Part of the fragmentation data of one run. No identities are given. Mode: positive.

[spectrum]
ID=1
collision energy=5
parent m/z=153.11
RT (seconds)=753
Product m/z | intensity
114.09 | 100
153.10 | 75
112.08 | 68
153.10 | 59
108.05 | 58
110.95 | 48
67.05 | 44
62.68 | 42
97.07 | 38
123.27 | 38
52.18 | 32
110.07 | 30
117.41 | 30
137.07 | 30

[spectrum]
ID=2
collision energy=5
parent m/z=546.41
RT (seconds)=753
Product m/z | intensity
546.40 | 100
475.64 | 65
546.21 | 56
128.45 | 55
165.08 | 45
266.08 | 43
529.39 | 40
442.34 | 38
346.17 | 27
334.83 | 24
546.35 | 24
497.22 | 22
530.39 | 22
339.91 | 21
262.84 | 20
403.24 | 20
165.16 | 19
546.44 | 18
207.61 | 16
219.38 | 16
225.00 | 16
374.21 | 16
51.83 | 15
221.63 | 15
488.31 | 15
529.37 | 15
414.89 | 14

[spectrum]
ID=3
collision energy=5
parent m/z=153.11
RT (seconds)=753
Product m/z | intensity
153.11 | 100
62.99 | 26

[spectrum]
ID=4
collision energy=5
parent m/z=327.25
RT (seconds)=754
Product m/z | intensity
89.85 | 100
327.08 | 93
233.03 | 79
89.18 | 77
327.27 | 77
113.48 | 76
52.66 | 58
327.25 | 56
267.22 | 55
278.66 | 55
210.83 | 52
230.29 | 48
103.00 | 46
79.69 | 45
140.88 | 41
184.29 | 41
185.86 | 41
279.41 | 41
84.91 | 39
109.90 | 39
119.89 | 38
316.34 | 37
55.92 | 37
101.35 | 35
102.78 | 35
115.07 | 35
207.82 | 34
224.11 | 32

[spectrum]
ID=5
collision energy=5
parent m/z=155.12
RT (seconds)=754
Product m/z | intensity
155.12 | 100
153.06 | 28
72.07 | 22
116.21 | 20
155.10 | 19

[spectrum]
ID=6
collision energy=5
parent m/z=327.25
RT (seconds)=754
Product m/z | intensity
134.50 | 100
327.25 | 100
57.11 | 65
267.17 | 50
327.09 | 41
160.08 | 39
251.13 | 39
327.08 | 31

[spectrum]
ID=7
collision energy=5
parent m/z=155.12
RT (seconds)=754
Product m/z | intensity
155.12 | 100
126.04 | 28
143.07 | 20
54.87 | 16
148.14 | 12

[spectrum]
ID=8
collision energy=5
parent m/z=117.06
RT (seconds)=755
Product m/z | intensity
117.06 | 100
93.83 | 71
51.78 | 60
104.48 | 57
78.04 | 53
81.97 | 53
97.55 | 50
93.81 | 46
87.94 | 40
50.36 | 37
51.32 | 36
52.55 | 36
59.58 | 33
78.50 | 33
59.22 | 31

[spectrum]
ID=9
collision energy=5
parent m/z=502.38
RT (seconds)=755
Product m/z | intensity
380.17 | 100
502.38 | 98
388.86 | 83
288.18 | 63
485.34 | 46
336.10 | 45
465.67 | 45
321.60 | 37
353.96 | 30
357.65 | 29
430.97 | 26
281.65 | 25
117.10 | 24
486.36 | 24
148.51 | 21
245.62 | 20
283.79 | 20
371.79 | 20
487.36 | 20
498.57 | 20
502.27 | 18

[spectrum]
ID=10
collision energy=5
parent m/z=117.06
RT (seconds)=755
Product m/z | intensity
74.99 | 100
117.06 | 83
115.05 | 61

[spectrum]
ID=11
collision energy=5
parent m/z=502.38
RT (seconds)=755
Product m/z | intensity
478.99 | 100
502.38 | 100
441.33 | 65
105.14 | 59
349.57 | 59
467.51 | 59
359.21 | 51
301.48 | 45
315.18 | 39
123.14 | 29
489.56 | 29
461.01 | 27

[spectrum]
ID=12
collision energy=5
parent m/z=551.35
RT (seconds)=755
Product m/z | intensity
257.12 | 100
281.16 | 100
213.30 | 92
289.71 | 90
198.00 | 85
377.01 | 85
392.79 | 75
100.83 | 71
176.65 | 71
242.31 | 69
551.11 | 63
88.76 | 61
169.37 | 61
296.99 | 61
216.56 | 59
507.76 | 59
121.06 | 58
406.45 | 58
541.51 | 58
62.37 | 56
118.18 | 56
290.94 | 56
161.04 | 53
436.84 | 53
442.55 | 53
173.12 | 52
376.20 | 51
544.89 | 51

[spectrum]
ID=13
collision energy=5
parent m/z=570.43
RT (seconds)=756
Product m/z | intensity
570.42 | 100
144.52 | 96
494.98 | 76
245.45 | 74
423.55 | 74
465.21 | 72
288.60 | 62
397.06 | 62
570.51 | 62
452.16 | 60
436.21 | 59
329.10 | 55
436.41 | 55
450.78 | 55
570.25 | 55
524.49 | 53
433.32 | 49
474.28 | 49
363.67 | 47
553.41 | 47
560.66 | 45
52.81 | 42
206.65 | 40
529.86 | 40
227.19 | 36
324.71 | 36
439.24 | 36
564.31 | 32

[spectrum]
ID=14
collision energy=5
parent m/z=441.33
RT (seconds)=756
Product m/z | intensity
429.43 | 100
345.75 | 78
429.10 | 76
441.23 | 75
441.16 | 69
438.79 | 56
271.46 | 54
315.18 | 44
402.77 | 44
441.31 | 43
220.97 | 42
319.05 | 36
423.22 | 34
441.30 | 34
244.99 | 31
316.18 | 31
324.99 | 27
359.37 | 27
82.33 | 25
376.80 | 25
441.44 | 24

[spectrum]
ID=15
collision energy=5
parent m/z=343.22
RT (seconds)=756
Product m/z | intensity
343.22 | 100
238.67 | 67
181.05 | 52
116.96 | 51
305.78 | 46
343.23 | 38
289.54 | 31
112.53 | 29
147.51 | 28
185.14 | 26
78.89 | 24
256.78 | 24

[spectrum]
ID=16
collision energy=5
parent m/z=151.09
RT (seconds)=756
Product m/z | intensity
135.09 | 100
151.09 | 82
112.10 | 48
113.08 | 34
107.08 | 32
138.09 | 32
72.07 | 29

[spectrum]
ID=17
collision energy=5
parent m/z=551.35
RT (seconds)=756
Product m/z | intensity
513.75 | 100
551.36 | 77
469.13 | 76
543.85 | 55
179.03 | 52
462.10 | 45
447.91 | 42
548.95 | 39
313.18 | 35
63.40 | 34
551.43 | 32
551.20 | 31
158.03 | 26
295.41 | 24

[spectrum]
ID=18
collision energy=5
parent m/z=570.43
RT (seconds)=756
Product m/z | intensity
570.44 | 100
205.88 | 53
82.47 | 50
411.78 | 44
227.20 | 43
177.10 | 41
570.43 | 40
438.29 | 30
570.54 | 30
228.20 | 27
570.45 | 25
299.84 | 24
327.78 | 22
570.42 | 18
436.65 | 16
52.63 | 13
278.50 | 13
532.20 | 13
65.81 | 13

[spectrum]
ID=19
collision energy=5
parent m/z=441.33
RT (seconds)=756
Product m/z | intensity
374.51 | 100
427.30 | 8
441.35 | 8
315.18 | 7
441.31 | 7
399.82 | 5
441.29 | 4
89.05 | 4
428.32 | 4
374.60 | 3
357.00 | 3
374.54 | 3
426.32 | 2
441.20 | 2

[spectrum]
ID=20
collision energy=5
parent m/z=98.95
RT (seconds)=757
Product m/z | intensity
65.65 | 100
58.13 | 68
78.56 | 50
69.19 | 47
53.26 | 45
53.59 | 43
61.76 | 43
56.78 | 40
86.60 | 37
50.03 | 35
53.99 | 35
95.87 | 35
63.05 | 34
95.64 | 33
58.58 | 32
58.99 | 32
71.02 | 32
75.19 | 32
83.36 | 32
74.80 | 30
51.62 | 29
94.69 | 28
76.09 | 27
64.09 | 27
65.91 | 27

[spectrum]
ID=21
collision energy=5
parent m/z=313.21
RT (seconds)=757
Product m/z | intensity
117.06 | 100
121.06 | 69
313.16 | 63
313.21 | 60
281.19 | 40
153.11 | 39
154.91 | 39
313.24 | 35
229.07 | 34
190.45 | 24
251.70 | 24
285.53 | 24
295.20 | 24
272.02 | 23

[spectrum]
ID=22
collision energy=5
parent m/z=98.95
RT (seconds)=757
Product m/z | intensity
60.57 | 100

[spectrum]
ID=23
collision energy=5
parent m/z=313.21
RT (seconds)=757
Product m/z | intensity
313.21 | 100
117.06 | 52
182.88 | 47
97.95 | 34
118.06 | 26
262.48 | 25
255.58 | 23
253.05 | 21
297.16 | 19
313.20 | 18
201.32 | 17
233.87 | 17
274.00 | 17
63.32 | 16
223.79 | 15
289.04 | 15

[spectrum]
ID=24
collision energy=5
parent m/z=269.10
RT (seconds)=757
Product m/z | intensity
269.09 | 100
241.06 | 35
190.22 | 27
215.69 | 20
217.89 | 20
82.81 | 19
269.25 | 18
55.04 | 17
205.66 | 16
80.47 | 16
103.22 | 16
233.45 | 15
52.67 | 13
99.68 | 13
69.14 | 13
75.53 | 13
91.75 | 11
94.94 | 11
243.14 | 11
215.02 | 11
241.14 | 11
197.62 | 10
210.79 | 10
254.08 | 10
70.72 | 10
212.03 | 10
236.44 | 10
53.49 | 9

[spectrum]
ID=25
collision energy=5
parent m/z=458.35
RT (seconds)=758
Product m/z | intensity
315.18 | 100
121.06 | 63
385.83 | 61
425.27 | 59
144.25 | 57
293.27 | 55
441.32 | 51
297.01 | 48
271.15 | 46
417.33 | 45
199.57 | 37
117.55 | 35
384.76 | 35
458.28 | 33
142.78 | 30
193.05 | 29
442.33 | 29
67.15 | 27
178.11 | 27
436.73 | 27
452.60 | 26
116.81 | 24
209.11 | 23
235.17 | 22
321.71 | 22
417.20 | 22
210.12 | 21
308.76 | 21

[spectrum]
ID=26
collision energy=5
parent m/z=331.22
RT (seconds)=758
Product m/z | intensity
331.22 | 100
107.11 | 18
292.18 | 15
229.81 | 15
317.93 | 14
93.34 | 10

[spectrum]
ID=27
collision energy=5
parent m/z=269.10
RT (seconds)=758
Product m/z | intensity
269.10 | 100
159.11 | 14
215.17 | 12
241.06 | 12
239.51 | 10
269.24 | 10
212.65 | 9
121.05 | 7
171.06 | 7
95.08 | 7
163.01 | 6
68.18 | 5
98.95 | 5
196.91 | 5
248.91 | 5

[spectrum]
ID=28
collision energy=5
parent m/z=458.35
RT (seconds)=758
Product m/z | intensity
76.40 | 100
419.32 | 100
247.09 | 98
180.59 | 95
441.32 | 95
403.31 | 78
316.18 | 73
404.31 | 68
356.22 | 59
69.68 | 54
417.41 | 51
418.32 | 51
458.35 | 51
117.25 | 49
315.18 | 46
458.29 | 41
317.18 | 39

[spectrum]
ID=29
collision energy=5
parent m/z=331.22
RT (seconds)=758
Product m/z | intensity
331.22 | 100
159.07 | 31
239.47 | 24
331.16 | 19
263.42 | 17
249.03 | 15
208.18 | 9
214.10 | 9
240.68 | 9

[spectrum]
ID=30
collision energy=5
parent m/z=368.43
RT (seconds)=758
Product m/z | intensity
368.43 | 100
368.42 | 50
67.25 | 40
359.74 | 32
61.85 | 29
166.75 | 27
288.14 | 27
61.48 | 27
159.46 | 25
360.99 | 24
227.12 | 23
78.51 | 19
134.68 | 18
220.31 | 18
67.43 | 18
322.88 | 18
87.74 | 18
60.41 | 17
136.70 | 17
200.41 | 17
205.19 | 16
68.39 | 15
233.07 | 15
368.18 | 15
130.33 | 15
297.07 | 15
320.58 | 15
56.92 | 14

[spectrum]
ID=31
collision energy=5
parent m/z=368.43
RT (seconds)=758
Product m/z | intensity
368.42 | 100
368.43 | 38
70.03 | 37
254.33 | 33
306.15 | 28
110.70 | 21
93.06 | 20
121.06 | 20
327.99 | 17
274.41 | 17
140.62 | 16
178.13 | 15
194.15 | 14
196.07 | 14
226.25 | 13
254.90 | 12
178.79 | 11
344.89 | 11
288.50 | 11
322.60 | 11
243.79 | 9
228.28 | 8
322.00 | 8
166.19 | 8
81.71 | 8
113.92 | 8
266.99 | 8
135.07 | 7

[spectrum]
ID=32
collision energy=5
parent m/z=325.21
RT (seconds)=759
Product m/z | intensity
325.21 | 100
174.76 | 79
159.93 | 74
51.67 | 68
156.16 | 62
185.86 | 62
301.07 | 55
77.11 | 54
88.70 | 51
325.22 | 50
233.36 | 49
305.94 | 46
131.48 | 43
179.22 | 43
85.17 | 42
92.70 | 42
53.24 | 42
112.07 | 39
281.24 | 39
294.23 | 39
126.28 | 38
203.52 | 38
275.32 | 38
197.66 | 37
198.32 | 37
97.40 | 35
263.97 | 35
97.53 | 34

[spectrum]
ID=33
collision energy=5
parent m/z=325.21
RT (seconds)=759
Product m/z | intensity
282.46 | 100
325.21 | 72
311.27 | 70
295.20 | 35
260.63 | 29
300.13 | 29
129.09 | 25
259.02 | 25
259.34 | 25
195.14 | 23
243.29 | 21
286.95 | 21
285.98 | 20
161.07 | 19
205.19 | 19
301.23 | 19
247.63 | 15
285.10 | 15
325.39 | 15
100.72 | 14
266.53 | 14

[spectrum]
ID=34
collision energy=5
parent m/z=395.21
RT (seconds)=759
Product m/z | intensity
395.21 | 100
214.16 | 82
184.43 | 77
81.18 | 67
306.47 | 62
61.45 | 56
63.07 | 48
367.00 | 45
384.10 | 45
60.61 | 43
162.23 | 43
300.16 | 42
253.67 | 41
311.94 | 41
94.75 | 39
53.00 | 38
123.99 | 38
188.44 | 38
219.12 | 38
231.23 | 38
239.60 | 38
311.35 | 38
316.09 | 38
354.11 | 36
102.89 | 35
329.50 | 35
160.77 | 34
282.58 | 34

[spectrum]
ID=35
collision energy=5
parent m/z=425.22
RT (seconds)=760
Product m/z | intensity
64.90 | 100
425.22 | 99
197.08 | 89
407.35 | 70
324.33 | 67
287.08 | 64
341.01 | 58
344.89 | 57
171.03 | 50
118.99 | 49
396.33 | 49
417.16 | 48
345.17 | 39
387.31 | 39
253.66 | 37
341.06 | 36
407.29 | 36
418.20 | 32
425.23 | 32
308.61 | 31
116.05 | 27
135.02 | 24
356.89 | 24
240.62 | 23
308.77 | 23
415.19 | 20
425.29 | 20
86.20 | 17

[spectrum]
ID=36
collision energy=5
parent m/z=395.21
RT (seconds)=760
Product m/z | intensity
360.29 | 100
147.08 | 88
395.28 | 79
188.04 | 52
340.13 | 48
358.00 | 45
342.18 | 43
395.20 | 43
61.96 | 38
227.20 | 36
395.21 | 36

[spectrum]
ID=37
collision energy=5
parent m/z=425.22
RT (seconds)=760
Product m/z | intensity
425.22 | 100
425.21 | 30
425.27 | 25
79.15 | 19
94.57 | 16
388.31 | 16
425.31 | 15
343.92 | 13
115.07 | 12
267.40 | 12
405.33 | 12
339.76 | 11
285.09 | 11
234.01 | 10
166.44 | 9
185.83 | 9
268.99 | 9
353.21 | 9
365.20 | 9

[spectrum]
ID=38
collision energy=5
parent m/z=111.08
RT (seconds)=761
Product m/z | intensity
111.08 | 100
50.82 | 33
57.94 | 31
111.07 | 22
68.28 | 17
78.29 | 17
58.51 | 17
61.34 | 17
55.05 | 16
92.16 | 15
109.04 | 14
50.48 | 14
58.21 | 13
55.46 | 13
74.35 | 13
50.96 | 12
57.69 | 12
60.40 | 12
54.43 | 11
61.59 | 11
64.67 | 11
81.76 | 11
50.97 | 10
55.01 | 10
71.01 | 9
102.10 | 9
91.94 | 9
70.94 | 8

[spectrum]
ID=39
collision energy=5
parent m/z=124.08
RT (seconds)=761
Product m/z | intensity
124.08 | 100
78.35 | 56
124.04 | 51
54.96 | 33
122.51 | 26
76.58 | 21

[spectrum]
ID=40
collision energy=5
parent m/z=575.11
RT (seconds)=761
Product m/z | intensity
110.68 | 100
498.42 | 93
60.80 | 92
516.28 | 72
382.24 | 68
132.10 | 67
398.08 | 62
575.11 | 60
141.51 | 58
412.99 | 45
179.11 | 42
512.95 | 35
575.49 | 34
270.54 | 33
471.10 | 33
492.34 | 33
502.71 | 33
136.25 | 32
465.19 | 32
575.43 | 32
142.63 | 30
575.28 | 28
541.69 | 27
454.30 | 25
184.05 | 23
575.51 | 23

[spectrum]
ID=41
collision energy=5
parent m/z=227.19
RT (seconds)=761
Product m/z | intensity
227.20 | 100
227.10 | 46
155.08 | 30
55.42 | 15
227.19 | 14
95.08 | 14
170.25 | 13
193.33 | 13

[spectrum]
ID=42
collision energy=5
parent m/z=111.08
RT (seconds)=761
Product m/z | intensity
111.08 | 100
111.07 | 21
95.02 | 13
61.19 | 11
76.03 | 11
111.05 | 9
79.56 | 7

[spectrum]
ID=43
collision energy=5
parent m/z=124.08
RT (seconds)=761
Product m/z | intensity
124.08 | 100
83.05 | 14

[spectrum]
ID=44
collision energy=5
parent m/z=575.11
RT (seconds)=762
Product m/z | intensity
575.11 | 100
140.75 | 83
65.90 | 63
96.92 | 51
148.86 | 51
499.84 | 51
559.38 | 49
68.82 | 46
546.27 | 37
559.29 | 37
222.20 | 34

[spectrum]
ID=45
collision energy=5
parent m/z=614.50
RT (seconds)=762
Product m/z | intensity
614.49 | 100
78.80 | 64
585.41 | 49
195.37 | 48
337.66 | 47
174.28 | 47
177.89 | 46
205.56 | 40
222.13 | 40
207.00 | 40
614.47 | 34
298.69 | 28
381.04 | 28
159.45 | 27
172.40 | 27
607.54 | 26
183.85 | 26
191.34 | 26
543.36 | 26
152.18 | 25
495.58 | 25
465.22 | 24
577.62 | 23
319.08 | 22
480.55 | 22
518.78 | 22
54.28 | 21
129.87 | 21

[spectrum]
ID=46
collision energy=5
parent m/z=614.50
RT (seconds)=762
Product m/z | intensity
614.47 | 100
614.51 | 42
293.89 | 38
227.20 | 34
134.18 | 27
277.16 | 27
514.14 | 26
146.14 | 20
384.78 | 19
505.82 | 19
576.65 | 19
562.30 | 19
515.99 | 17
305.98 | 17
70.42 | 16
87.08 | 16
350.95 | 16
536.51 | 16
598.47 | 16
614.36 | 16
614.50 | 15
62.44 | 15
541.24 | 15
596.31 | 15
218.28 | 14
611.52 | 14
595.79 | 13
415.69 | 13

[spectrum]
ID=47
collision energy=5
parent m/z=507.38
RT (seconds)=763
Product m/z | intensity
383.39 | 100
342.88 | 82
254.23 | 77
341.59 | 74
489.36 | 70
146.66 | 66
54.07 | 59
367.85 | 59
504.70 | 59
141.03 | 58
252.80 | 58
76.09 | 56
173.55 | 53
284.42 | 53
54.78 | 51
297.43 | 51
227.19 | 48
406.17 | 48
411.92 | 48
337.71 | 47
507.37 | 47
203.35 | 45
306.08 | 45
58.31 | 45
53.95 | 44
78.80 | 44
118.69 | 44
121.30 | 44

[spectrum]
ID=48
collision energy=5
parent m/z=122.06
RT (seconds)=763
Product m/z | intensity
81.04 | 100
122.07 | 92
58.49 | 74
122.06 | 44
122.31 | 44
66.12 | 42

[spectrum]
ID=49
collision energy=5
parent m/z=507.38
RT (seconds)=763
Product m/z | intensity
165.63 | 100
413.09 | 96
243.59 | 56
326.16 | 56
362.85 | 48
507.34 | 46
490.42 | 42
301.69 | 41
431.41 | 39
79.05 | 38
78.13 | 38
375.72 | 34
196.17 | 31
200.16 | 31
160.04 | 28
421.65 | 28
403.17 | 27
151.92 | 25
425.29 | 25
213.79 | 24
500.55 | 23
119.16 | 21
236.96 | 21
247.93 | 21
59.24 | 20
439.11 | 20

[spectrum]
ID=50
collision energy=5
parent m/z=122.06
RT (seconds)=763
Product m/z | intensity
77.23 | 100

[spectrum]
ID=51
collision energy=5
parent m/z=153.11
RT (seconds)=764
Product m/z | intensity
153.11 | 100
112.77 | 29
128.07 | 29
146.60 | 26
74.29 | 24
126.10 | 22
69.83 | 21
77.35 | 20
78.22 | 20
76.68 | 19
114.40 | 18
114.98 | 18
111.83 | 18
114.09 | 17
131.29 | 17
54.54 | 16
89.20 | 16
92.06 | 16
132.51 | 16
55.14 | 15
76.77 | 15
82.37 | 15
122.88 | 14
85.09 | 13
137.08 | 13
121.07 | 13
138.86 | 13
146.95 | 12

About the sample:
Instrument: Waters SYNAPT G2-S
